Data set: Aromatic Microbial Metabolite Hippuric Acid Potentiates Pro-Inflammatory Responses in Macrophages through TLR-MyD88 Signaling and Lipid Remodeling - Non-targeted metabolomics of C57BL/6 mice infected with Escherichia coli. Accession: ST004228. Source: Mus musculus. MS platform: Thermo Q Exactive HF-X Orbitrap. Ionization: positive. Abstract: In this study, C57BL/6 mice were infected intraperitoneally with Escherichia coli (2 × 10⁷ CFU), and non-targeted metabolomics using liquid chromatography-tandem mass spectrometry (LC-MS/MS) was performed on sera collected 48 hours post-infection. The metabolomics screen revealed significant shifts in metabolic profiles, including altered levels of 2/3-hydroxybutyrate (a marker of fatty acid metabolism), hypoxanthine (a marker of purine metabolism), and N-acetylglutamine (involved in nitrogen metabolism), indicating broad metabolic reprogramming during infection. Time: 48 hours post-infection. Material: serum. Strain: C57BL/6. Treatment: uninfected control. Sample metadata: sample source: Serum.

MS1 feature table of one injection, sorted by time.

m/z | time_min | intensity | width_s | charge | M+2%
570.8485 | 16.07 | 5.5e6 | 17 | - | -
442.9019 | 16.07 | 4.7e6 | 19 | - | -
392.8460 | 16.07 | 1.7e6 | 23 | - | -
342.8869 | 16.07 | 1.5e6 | 18 | - | -
234.9112 | 16.07 | 1.5e6 | 11 | - | -
612.8396 | 16.07 | 1.4e6 | 11 | - | -
517.8662 | 16.07 | 1.2e6 | 16 | - | -
234.9268 | 16.07 | 1.0e6 | 6 | - | -
104.0086 | 16.07 | 9.5e5 | 23 | - | -
633.3506 | 16.07 | 7.8e5 | 12 | - | -
444.8745 | 16.07 | 7.1e5 | 9 | - | -
234.9083 | 16.07 | 6.5e5 | 15 | - | -
447.3491 | 16.07 | 5.8e5 | 11 | - | -
169.9806 | 16.07 | 5.5e5 | 22 | - | -
276.9412 | 16.07 | 4.9e5 | 20 | - | -
655.8340 | 16.07 | 4.6e5 | 17 | - | -
686.3330 | 16.07 | 4.5e5 | 11 | 2 | -
168.9284 | 16.07 | 4.4e5 | 18 | - | -
111.7103 | 16.07 | 4.3e5 | 17 | - | -
591.3594 | 16.07 | 3.9e5 | 15 | - | -
261.1315 | 16.07 | 3.7e5 | 22 | - | -
194.1158 | 16.07 | 3.6e5 | 26 | - | -
508.8480 | 16.09 | 5.1e6 | 16 | - | -
610.8670 | 16.09 | 3.5e6 | 18 | - | -
358.8935 | 16.09 | 2.9e6 | 17 | - | -
694.8495 | 16.09 | 2.3e6 | 17 | - | -
581.8392 | 16.09 | 1.8e6 | 13 | - | -
643.8399 | 16.09 | 1.8e6 | 11 | - | -
685.8313 | 16.09 | 1.6e6 | 15 | 1 | -
168.9423 | 16.09 | 1.4e6 | 15 | - | -
68.7266 | 16.09 | 1.3e6 | 19 | - | -
64.0151 | 16.09 | 6.9e5 | 8 | - | -
168.9524 | 16.09 | 6.8e5 | 12 | - | -
382.9054 | 16.09 | 5.5e5 | 15 | - | -
380.8607 | 16.09 | 4.1e5 | 15 | - | -
465.8872 | 16.09 | 4.1e5 | 17 | - | -
168.9295 | 16.09 | 4.0e5 | 19 | - | -
111.7114 | 16.09 | 3.2e5 | 18 | - | -
519.8389 | 16.10 | 9.9e5 | 16 | - | -
398.8859 | 16.10 | 7.8e5 | 11 | - | -
128.5291 | 16.10 | 5.8e5 | 15 | - | -
126.0554 | 16.10 | 5.3e5 | 177 | - | -
168.9639 | 16.10 | 4.2e5 | 18 | - | -
602.3499 | 16.10 | 4.1e5 | 16 | - | -
190.9544 | 16.10 | 4.0e5 | 22 | - | -
593.3322 | 16.10 | 3.6e5 | 9 | - | -
304.8921 | 16.10 | 3.1e5 | 22 | - | -
658.7764 | 16.12 | 4.3e6 | 13 | 1 | -
636.7945 | 16.12 | 3.8e6 | 15 | - | -
621.8579 | 16.12 | 2.9e6 | 13 | 1 | -
393.8651 | 16.12 | 2.5e6 | 17 | - | -
590.8576 | 16.12 | 2.4e6 | 15 | - | -
128.9422 | 16.12 | 2.3e6 | 15 | - | -
663.8491 | 16.12 | 2.2e6 | 16 | 1 | -
314.9034 | 16.12 | 2.2e6 | 19 | - | -
128.9654 | 16.12 | 2.1e6 | 15 | - | -
698.7950 | 16.12 | 2.0e6 | 15 | - | -
128.9658 | 16.12 | 1.9e6 | 13 | - | -
499.8294 | 16.12 | 1.7e6 | 15 | - | -
705.8405 | 16.12 | 1.5e6 | 16 | 2 | -
147.9986 | 16.12 | 1.4e6 | 23 | - | -
696.8224 | 16.12 | 1.4e6 | 13 | - | -
541.8211 | 16.12 | 1.3e6 | 13 | - | -
537.8754 | 16.12 | 1.3e6 | 11 | - | -
698.7692 | 16.12 | 1.1e6 | 12 | - | -
128.9446 | 16.12 | 1.1e6 | 9 | - | -
354.8960 | 16.12 | 9.5e5 | 17 | - | -
561.8302 | 16.12 | 9.3e5 | 13 | - | -
707.8130 | 16.12 | 8.6e5 | 13 | - | -
85.2193 | 16.12 | 7.9e5 | 18 | - | -
656.8032 | 16.12 | 7.8e5 | 9 | - | -
718.8039 | 16.12 | 6.4e5 | 10 | - | -
85.2201 | 16.12 | 6.4e5 | 18 | - | -
95.2174 | 16.12 | 5.4e5 | 16 | - | -
742.7587 | 16.12 | 5.0e5 | 13 | - | -
560.8111 | 16.12 | 4.7e5 | 22 | - | -
128.9706 | 16.12 | 4.6e5 | 13 | - | -
95.2183 | 16.12 | 4.1e5 | 15 | - | -
729.7950 | 16.12 | 3.4e5 | 15 | - | -
678.7715 | 16.12 | 3.3e5 | 11 | - | -
209.9732 | 16.12 | 3.3e5 | 12 | - | -
128.9344 | 16.12 | 3.2e5 | 22 | - | -
548.8665 | 16.14 | 6.4e6 | 16 | 1 | -
464.8840 | 16.14 | 5.8e6 | 17 | - | -
632.8490 | 16.14 | 5.7e6 | 16 | 1 | 6
530.8300 | 16.14 | 5.1e6 | 16 | - | -
592.8047 | 16.14 | 4.8e6 | 16 | 1 | 12
592.8303 | 16.14 | 4.2e6 | 15 | 1 | -
654.8311 | 16.14 | 3.9e6 | 15 | - | -
614.8126 | 16.14 | 3.5e6 | 15 | 1 | -
716.8314 | 16.14 | 3.5e6 | 15 | - | -
674.8400 | 16.14 | 2.3e6 | 15 | - | -
601.8486 | 16.14 | 2.1e6 | 12 | - | -
466.8563 | 16.14 | 1.8e6 | 15 | - | -
157.0840 | 16.14 | 1.8e6 | 18 | - | -
738.8135 | 16.14 | 1.8e6 | 12 | - | -
413.8613 | 16.14 | 1.7e6 | 15 | - | -
360.8790 | 16.14 | 1.7e6 | 15 | - | -
559.8573 | 16.14 | 1.7e6 | 11 | - | -
497.8568 | 16.14 | 1.7e6 | 9 | - | -
58.7287 | 16.14 | 1.6e6 | 20 | - | -
413.8741 | 16.14 | 1.5e6 | 15 | - | -
528.8573 | 16.14 | 1.5e6 | 10 | - | -
58.7291 | 16.14 | 1.3e6 | 19 | - | -
720.7771 | 16.14 | 1.3e6 | 16 | - | -
727.8224 | 16.14 | 1.1e6 | 13 | - | -
68.7272 | 16.14 | 1.1e6 | 18 | - | -
665.8217 | 16.14 | 1.0e6 | 13 | - | -
455.8659 | 16.14 | 1.0e6 | 9 | - | -
230.9471 | 16.14 | 8.9e5 | 17 | - | -
603.8214 | 16.14 | 8.2e5 | 8 | - | -
550.8391 | 16.14 | 8.1e5 | 12 | - | -
420.8680 | 16.14 | 7.6e5 | 18 | - | -
477.8478 | 16.14 | 7.6e5 | 13 | - | -
622.3596 | 16.14 | 7.5e5 | 12 | 2 | -
634.8218 | 16.14 | 7.2e5 | 13 | - | -
102.9746 | 16.14 | 6.8e5 | 16 | - | -
475.8750 | 16.14 | 6.7e5 | 15 | - | -
335.1261 | 16.14 | 6.7e5 | 22 | - | -
625.7903 | 16.14 | 6.3e5 | 11 | - | -
664.3507 | 16.14 | 5.7e5 | 13 | 2 | -
488.8449 | 16.14 | 4.8e5 | 16 | - | -
371.8829 | 16.14 | 4.5e5 | 11 | - | -
613.3414 | 16.14 | 4.3e5 | 8 | - | -
560.3590 | 16.14 | 4.1e5 | 13 | - | -
580.3681 | 16.14 | 3.9e5 | 9 | 2 | -
436.3584 | 16.14 | 3.8e5 | 7 | - | -
54.0924 | 16.14 | 3.4e5 | 18 | - | -
79.7239 | 16.14 | 3.3e5 | 17 | - | -
54.0927 | 16.14 | 3.2e5 | 16 | - | -
74.2285 | 16.14 | 3.1e5 | 19 | - | -
676.8129 | 16.16 | 2.9e6 | 12 | - | -
435.8563 | 16.16 | 2.9e6 | 13 | - | -
579.8667 | 16.16 | 2.2e6 | 13 | 1 | -
623.8308 | 16.16 | 1.4e6 | 13 | - | -
319.9042 | 16.16 | 8.4e5 | 18 | - | -
687.8039 | 16.16 | 6.1e5 | 15 | - | -
129.3807 | 16.16 | 5.9e5 | 20 | - | -
625.8035 | 16.16 | 5.5e5 | 17 | - | -
644.3411 | 16.16 | 4.9e5 | 7 | - | -
572.8083 | 16.16 | 4.8e5 | 18 | - | -
571.8518 | 16.16 | 4.0e5 | 16 | - | -
644.7938 | 16.16 | 3.8e5 | 12 | - | -
749.8046 | 16.16 | 3.6e5 | 6 | - | -
506.8754 | 16.18 | 8.9e5 | 11 | - | -
370.8640 | 16.18 | 6.7e5 | 28 | - | -
425.8686 | 16.18 | 6.1e5 | 16 | - | -
106.0460 | 16.18 | 5.7e5 | 20 | - | -
320.9051 | 16.18 | 5.3e5 | 12 | - | -
495.8841 | 16.18 | 4.5e5 | 15 | - | -
682.8272 | 16.18 | 4.4e5 | 8 | - | -
213.9399 | 16.18 | 3.5e5 | 21 | - | -
128.9567 | 16.20 | 4.8e6 | 9 | - | -
675.3419 | 16.20 | 5.2e5 | 11 | - | -
498.8107 | 16.20 | 4.1e5 | 23 | - | -
282.9103 | 16.20 | 4.0e5 | 25 | - | -
516.8472 | 16.20 | 3.4e5 | 25 | - | -
611.8705 | 16.20 | 3.2e5 | 17 | - | -
173.0790 | 16.22 | 1.3e6 | 28 | - | -
274.9040 | 16.22 | 9.1e5 | 17 | - | -
326.9001 | 16.22 | 4.2e5 | 27 | - | -
608.7785 | 16.22 | 3.8e5 | 8 | - | -
502.8399 | 16.23 | 3.9e5 | 11 | - | -
502.8139 | 16.25 | 1.2e6 | 10 | - | -
440.8394 | 16.25 | 6.3e5 | 9 | - | -
418.8573 | 16.25 | 5.9e5 | 9 | - | -
356.8568 | 16.27 | 5.2e6 | 10 | - | -
396.8495 | 16.27 | 3.7e6 | 9 | - | -
128.9569 | 16.27 | 3.4e6 | 8 | - | -
462.8214 | 16.27 | 2.4e6 | 10 | - | -
568.7860 | 16.27 | 8.5e5 | 9 | - | -
224.9131 | 16.27 | 8.3e5 | 9 | - | -
542.8587 | 16.27 | 7.7e5 | 9 | - | -
268.9030 | 16.27 | 7.3e5 | 10 | - | -
292.8830 | 16.27 | 6.2e5 | 8 | - | -
564.8406 | 16.27 | 4.9e5 | 7 | - | -
480.8579 | 16.27 | 3.6e5 | 10 | - | -
312.8928 | 16.29 | 1.8e6 | 9 | - | -
334.8748 | 16.29 | 1.8e6 | 8 | - | -
228.9105 | 16.29 | 1.2e6 | 11 | - | -
396.8754 | 16.29 | 1.1e6 | 9 | - | -
374.8933 | 16.29 | 8.6e5 | 9 | - | -
458.8759 | 16.29 | 4.6e5 | 9 | - | -
342.8482 | 16.29 | 4.5e5 | 9 | - | -
358.8549 | 16.29 | 3.6e5 | 12 | - | -
200.8945 | 16.33 | 2.7e6 | 4 | - | -
290.9108 | 16.33 | 1.4e6 | 9 | - | -
186.9187 | 16.33 | 1.1e6 | 10 | - | -
302.8555 | 16.33 | 6.5e5 | 9 | - | -
478.7955 | 16.33 | 6.0e5 | 9 | - | -
266.8663 | 16.35 | 2.8e6 | 9 | - | -
122.9459 | 16.35 | 2.0e6 | 11 | - | -
306.8589 | 16.35 | 1.8e6 | 9 | - | -
372.8308 | 16.35 | 1.1e6 | 9 | - | -
280.8736 | 16.35 | 1.1e6 | 10 | - | -
412.8234 | 16.35 | 7.2e5 | 10 | - | -
328.8668 | 16.35 | 4.6e5 | 10 | - | -
350.8488 | 16.35 | 3.9e5 | 8 | - | -
84.9116 | 16.35 | 3.8e5 | 13 | - | -
80.9541 | 16.37 | 1.2e6 | 11 | - | -
